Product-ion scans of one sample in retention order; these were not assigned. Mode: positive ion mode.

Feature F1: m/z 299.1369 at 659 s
# high, above 40% of base peak
271.1906
# mid, 10-40%
284.2115 240.1793 255.2280 239.1755 282.1697 257.1770 254.1906 281.2277 226.1329 272.1883
# low, below 10%
256.1803 212.1344 227.1769 225.1404 238.1841 253.1786 198.1055 211.1256 269.1943

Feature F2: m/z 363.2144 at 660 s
# high, above 40% of base peak
327.3304 345.3270 309.2847
# mid, 10-40%
267.2846 297.2986 281.2896 291.2845 269.3181
# low, below 10%
121.1431 241.2723 251.2603 279.3178 249.2596 285.3111 299.3430 315.3009 223.2369 225.2509 239.2245

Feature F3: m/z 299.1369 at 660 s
# high, above 40% of base peak
271.2490
# mid, 10-40%
284.2259 240.1911 239.1566 255.2566 257.2085 282.2025 281.2560 254.2178 272.2265 226.1627
# low, below 10%
256.2230 212.1453 227.1900 238.2010 198.1281 253.2094 225.1744 269.2300 211.1278

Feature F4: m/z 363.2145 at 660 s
# high, above 40% of base peak
327.3163 309.2964 345.2774
# mid, 10-40%
267.2861 297.2762 291.2727 281.2761 269.2577 121.0920
# low, below 10%
279.2835 251.2031 315.3069 249.2422 285.2668 299.3094 241.1944 263.2312 147.1375 223.1912 225.2568 209.1404

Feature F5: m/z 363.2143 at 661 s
# high, above 40% of base peak
327.3260 309.3105 345.3041
# mid, 10-40%
267.2570 297.2669 291.2466 281.2755 269.2293 121.0896
# low, below 10%
315.3232 251.2148 249.2152 241.1787 299.3156 279.2549 285.2596 263.2987 363.2125 223.1737 239.2221 225.1927

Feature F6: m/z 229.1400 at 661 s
# high, above 40% of base peak
211.1784 147.1357
# mid, 10-40%
129.0824 187.1145 197.1816 193.1651
# low, below 10%
201.1483 212.1639 83.0862 214.1912 141.1399 202.2014 117.1344 194.2483 144.1364 215.2337 173.2125

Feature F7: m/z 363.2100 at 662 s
# high, above 40% of base peak
327.2936 309.2426 345.2645
# mid, 10-40%
267.2146 297.2715 281.2088 291.2717 269.2336 121.1086
# low, below 10%
249.2513 315.2579 299.3293 241.1933 279.2311 251.2239 285.2725 223.1324 263.2290 239.2078 225.1567

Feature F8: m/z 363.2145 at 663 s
# high, above 40% of base peak
327.3206 309.3232 345.3384
# mid, 10-40%
267.2692 297.3091 291.2956 281.2938 269.2502 121.1332
# low, below 10%
249.2548 279.2842 315.2663 251.2350 241.2466 299.2958 285.2638 225.1669 223.2218 263.2292 201.2081 239.2452

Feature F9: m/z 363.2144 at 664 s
# high, above 40% of base peak
327.2839 309.2733 345.2732
# mid, 10-40%
267.2505 297.2823 291.2514 281.2534 269.2276 121.1371
# low, below 10%
241.2164 315.2480 251.2102 249.2204 279.2596 299.2263 285.2091 223.1971 209.1519 263.2256 225.2219 239.1889

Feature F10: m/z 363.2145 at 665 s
# high, above 40% of base peak
327.3048 309.3188 345.3215
# mid, 10-40%
267.2615 297.2515 291.2794 281.2495 269.2762 121.1216
# low, below 10%
251.2531 279.2640 249.2828 241.2196 315.3347 299.3463 225.2443 223.1747 209.1527 285.2952 239.1835 263.2260 147.1251

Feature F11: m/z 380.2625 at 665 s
# high, above 40% of base peak
210.0713
# mid, 10-40%
280.1968 167.0558 209.0941 279.2073
# low, below 10%
181.0483 139.0120 153.0047

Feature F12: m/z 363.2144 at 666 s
# high, above 40% of base peak
327.2778 309.2705 345.2929
# mid, 10-40%
267.2489 297.2823 291.2443 281.2976 269.2893 121.1164
# low, below 10%
241.2159 249.2201 279.2683 251.2187 315.2850 299.3145 285.2563 223.2587 225.2065 263.2114 209.1452 187.0938 147.0885 327.9417

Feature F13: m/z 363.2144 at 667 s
# high, above 40% of base peak
327.2906 309.3110 345.3188
# mid, 10-40%
267.2843 297.3147 291.3006 269.2826 281.2800 121.1078 279.2826
# low, below 10%
249.2584 241.2313 251.2256 315.3303 299.3360 263.2540 225.2283 285.3174 223.1814 327.9529 209.1679

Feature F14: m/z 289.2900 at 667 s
# high, above 40% of base peak
106.1182
# mid, 10-40%
88.1082 107.1163

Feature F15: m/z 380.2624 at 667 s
# high, above 40% of base peak
210.0737
# mid, 10-40%
280.2012 167.0170 279.2336 209.1115
# low, below 10%
181.0396 139.0110 153.0060

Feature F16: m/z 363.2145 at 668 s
# high, above 40% of base peak
327.2991 309.3043 345.2823
# mid, 10-40%
267.2450 297.2826 291.2792 269.2795 281.2358 121.1190
# low, below 10%
249.2290 241.2329 315.2720 251.2187 299.3037 279.2617 223.2086 225.1924 285.2433 263.1777 239.2467 201.1317 209.1756 147.1364 187.1048

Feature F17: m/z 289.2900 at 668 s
# high, above 40% of base peak
106.1201
# mid, 10-40%
88.1151 107.1185

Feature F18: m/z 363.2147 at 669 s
# high, above 40% of base peak
327.3041 345.2750 309.2666
# mid, 10-40%
267.2811 297.2968 291.2659 281.2612 269.2539 121.1144
# low, below 10%
241.2229 251.2087 315.2728 249.2241 279.2556 223.2123 285.2489 263.2905 225.2215 299.3283 239.2262

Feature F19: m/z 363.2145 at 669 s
# high, above 40% of base peak
327.2547 309.2959 345.3083
# mid, 10-40%
267.2486 297.2841 291.2527 281.2487 269.2405 121.1217
# low, below 10%
279.2324 251.2469 249.2262 315.2869 241.2032 223.1609 263.2704 285.2910 299.2738 327.8838 239.1750 209.1060 225.1505 147.1363 243.2428 344.6788

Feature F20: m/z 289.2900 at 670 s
# high, above 40% of base peak
107.1473

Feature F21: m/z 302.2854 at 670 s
# high, above 40% of base peak
201.1691 285.2498 132.0931
# mid, 10-40%
202.1450 183.1611 246.2622 104.0995 173.1467
# low, below 10%
228.2109 131.1401 155.1391 141.1169 207.1652

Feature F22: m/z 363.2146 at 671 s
# high, above 40% of base peak
327.2956 309.3084 345.3450
# mid, 10-40%
267.2682 297.2789 291.2937 281.2628 269.2685
# low, below 10%
121.1296 279.3313 251.2448 241.2403 315.3307 249.2588 223.1820 263.2054 327.9321 299.3341 285.3004 225.1864 209.1962

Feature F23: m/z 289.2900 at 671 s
# high, above 40% of base peak
106.1336
# mid, 10-40%
88.1144 102.1268
# low, below 10%
107.1090

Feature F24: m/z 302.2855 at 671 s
# high, above 40% of base peak
201.1302 285.2317 132.1093
# mid, 10-40%
202.1374 183.1671 246.2874 104.0857 173.1175
# low, below 10%
228.2482 131.1221 141.1193 220.2070

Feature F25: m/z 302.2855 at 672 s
# high, above 40% of base peak
201.2032 132.1437
# mid, 10-40%
202.2111 285.2911 183.2026 173.2118 131.1624
# low, below 10%
228.2533 150.1900 220.2381 176.2198

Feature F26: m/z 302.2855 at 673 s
# high, above 40% of base peak
201.2280 132.1513 202.1984
# mid, 10-40%
104.1345 285.3031 183.1849 246.3086 131.1619 173.1767
# low, below 10%
228.2848 158.1749 103.1288 176.1881 150.1626 219.2289

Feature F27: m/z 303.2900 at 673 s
# high, above 40% of base peak
132.1461 201.1844 202.1687
# mid, 10-40%
104.1447 131.1763 183.1691 246.2639 158.1785 103.1419 173.1776 176.1712
# low, below 10%
133.1244 150.1409 228.2589 203.1471 184.1630 159.1610 155.1462 220.2097

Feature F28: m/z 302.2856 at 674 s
# high, above 40% of base peak
201.1774 132.1161 202.1626
# mid, 10-40%
104.1396 131.1480 285.2979 246.2904 183.1746 173.1906 158.1887 228.2245
# low, below 10%
176.1657 150.1304 155.1705 220.1980 159.1341 90.1068

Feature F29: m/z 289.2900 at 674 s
# high, above 40% of base peak
106.1089
# mid, 10-40%
88.1171 107.1044
# low, below 10%
89.1205

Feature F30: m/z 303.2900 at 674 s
# high, above 40% of base peak
132.1045 201.1299 202.1399
# mid, 10-40%
104.1234 131.1223 183.1640 158.1777 133.1036 246.2633
# low, below 10%
176.1342 173.1513 203.1448 150.1255 228.2252 184.1419 247.2469 159.1426 220.1885

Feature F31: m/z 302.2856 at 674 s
# high, above 40% of base peak
201.1631 132.1131 202.1286
# mid, 10-40%
104.0701 183.1449 131.0938 285.2504 246.2534 173.1389 158.1423 103.0930 176.1767
# low, below 10%
228.2368 150.1176 219.1551 141.1821 155.1354

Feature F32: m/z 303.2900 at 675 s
# high, above 40% of base peak
132.1338 201.1755 202.1422
# mid, 10-40%
131.1644 183.1810 158.1700 133.1231 246.2283
# low, below 10%
176.1426 173.1349 150.1532 203.1340 184.1609 228.2578 159.1364

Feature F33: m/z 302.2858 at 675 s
# high, above 40% of base peak
201.1673 132.1014 202.1469
# mid, 10-40%
104.1052 183.1696 131.1226 285.2808 173.1414 158.1693 103.1070
# low, below 10%
176.1425 228.2177 150.1887 155.1422 220.2317 90.0653 141.1276

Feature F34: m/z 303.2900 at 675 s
# high, above 40% of base peak
132.1477 201.1759 202.1701
# mid, 10-40%
104.1392 183.1895 158.1932 246.2945 176.1730 133.1190 173.1744
# low, below 10%
150.1337 228.2657 184.1726 203.1748 159.1792 155.1671

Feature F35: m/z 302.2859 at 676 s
# high, above 40% of base peak
201.1678 132.0930 202.1554
# mid, 10-40%
104.1022 183.1480 131.1286 285.2753 173.1403 103.0953 158.1502
# low, below 10%
176.1640 228.2420 150.1661 219.1893 155.1642 220.1848 159.1645

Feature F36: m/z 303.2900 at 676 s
# high, above 40% of base peak
132.1452 201.1938 202.1729
# mid, 10-40%
183.1910 158.1723 246.3109 176.1918 133.1082
# low, below 10%
173.1696 150.1434 228.2790 203.1550 184.1734 159.1580 220.1906

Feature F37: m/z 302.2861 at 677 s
# high, above 40% of base peak
201.1796 132.1141 202.1526
# mid, 10-40%
104.0697 183.1385 131.1270 246.2535 285.2852 173.1330 158.1518 103.0558
# low, below 10%
150.1159 176.1473 155.1390 220.2036

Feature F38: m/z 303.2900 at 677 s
# high, above 40% of base peak
132.1364 201.1699 202.1701
# mid, 10-40%
104.1420 183.1679 158.1660 246.2702 176.1834 173.1674
# low, below 10%
133.1195 150.1169 228.2864 203.1674 184.2038 159.1742 220.2417

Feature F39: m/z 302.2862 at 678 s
# high, above 40% of base peak
201.2065 132.1624 202.1982
# mid, 10-40%
183.1635 246.3015 173.2029 158.1751 285.3022 176.2152
# low, below 10%
228.2831 150.1729 219.1913

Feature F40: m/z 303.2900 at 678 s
# high, above 40% of base peak
132.1343 201.1788 202.1408
# mid, 10-40%
131.1416 183.1528 158.1934 246.2881 176.1855 173.1288
# low, below 10%
150.1366 133.1203 228.2062 203.1328 159.1564 184.1621 155.1481 220.2253

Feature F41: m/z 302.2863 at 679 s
# high, above 40% of base peak
201.1707 132.1116 202.1505
# mid, 10-40%
104.1077 183.1696 131.1222 246.2869 173.1532 158.1659 103.1251 285.2860 176.1666 228.2492
# low, below 10%
150.1326 155.1303 115.1295 90.0841

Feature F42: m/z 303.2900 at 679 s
# high, above 40% of base peak
132.1014 201.1259 202.1199
# mid, 10-40%
104.1325 131.1569 158.1349 183.1411 103.1361 176.1241 246.2595 133.0905
# low, below 10%
173.1412 150.1022 203.1207 228.1962 184.1563 159.1477

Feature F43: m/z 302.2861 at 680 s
# high, above 40% of base peak
201.1649 132.0936 202.1516
# mid, 10-40%
104.0972 131.1042 183.1253 158.1747 246.3053 103.1219 176.1753 173.1142
# low, below 10%
228.2591 150.1168 285.2374 155.1181 159.1368 141.1272 90.1257 220.1699

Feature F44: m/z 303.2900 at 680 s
# high, above 40% of base peak
132.1528 201.1743
# mid, 10-40%
202.1711 158.1302 183.1973 176.1750 133.1235
# low, below 10%
246.2953 173.1660 150.1425 228.2662 203.1440 184.1859 159.1217

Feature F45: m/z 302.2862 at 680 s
# high, above 40% of base peak
132.1433 201.2013
# mid, 10-40%
202.1997 104.1216 131.1654 183.2010 158.1821 176.2115 173.1950
# low, below 10%
150.1266 155.1743

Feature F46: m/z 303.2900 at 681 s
# high, above 40% of base peak
132.1252 201.1327
# mid, 10-40%
202.1527 104.1224 131.1705 158.1453 176.1783 183.1831 133.1285
# low, below 10%
246.2774 173.1577 150.1374 203.1817 228.2529 159.1341

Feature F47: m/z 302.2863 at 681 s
# high, above 40% of base peak
132.0981 201.1267
# mid, 10-40%
202.1273 104.0632 131.1087 183.1117 103.0444 158.1280 176.1345 246.2469 173.1304
# low, below 10%
150.0976 228.2093 284.3421

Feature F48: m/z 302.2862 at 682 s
# high, above 40% of base peak
132.1245 201.1617
# mid, 10-40%
104.0760 202.1448 131.1100 158.1418 183.1519 176.1618 103.1060 246.2726
# low, below 10%
173.1559 228.2597 284.2964 150.0969 155.1381

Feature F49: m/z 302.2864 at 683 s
# high, above 40% of base peak
132.0683 201.1166 202.1342
# mid, 10-40%
104.0567 131.1176 183.0711 246.2423 103.0517 158.1065 176.1233 173.2041
# low, below 10%
284.3315 150.0956 228.2018 90.0728 220.1935

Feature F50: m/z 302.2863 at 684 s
# high, above 40% of base peak
132.1260 201.1453 202.1827
# mid, 10-40%
104.1050 131.1228 183.1843 284.3441 246.2726 103.1353 158.1915 173.1926
# low, below 10%
150.1195 228.2461 214.2266 155.1905 220.1820 240.3008 90.0629

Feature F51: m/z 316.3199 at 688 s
# high, above 40% of base peak
298.3649
# mid, 10-40%
106.0863 299.3640

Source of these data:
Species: Homo sapiens
Instrument: LTQ Orbitrap Velos (Thermo Scientific)
Preparation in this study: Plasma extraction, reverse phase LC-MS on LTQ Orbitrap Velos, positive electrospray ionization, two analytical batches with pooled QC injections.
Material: maternal plasma
Project: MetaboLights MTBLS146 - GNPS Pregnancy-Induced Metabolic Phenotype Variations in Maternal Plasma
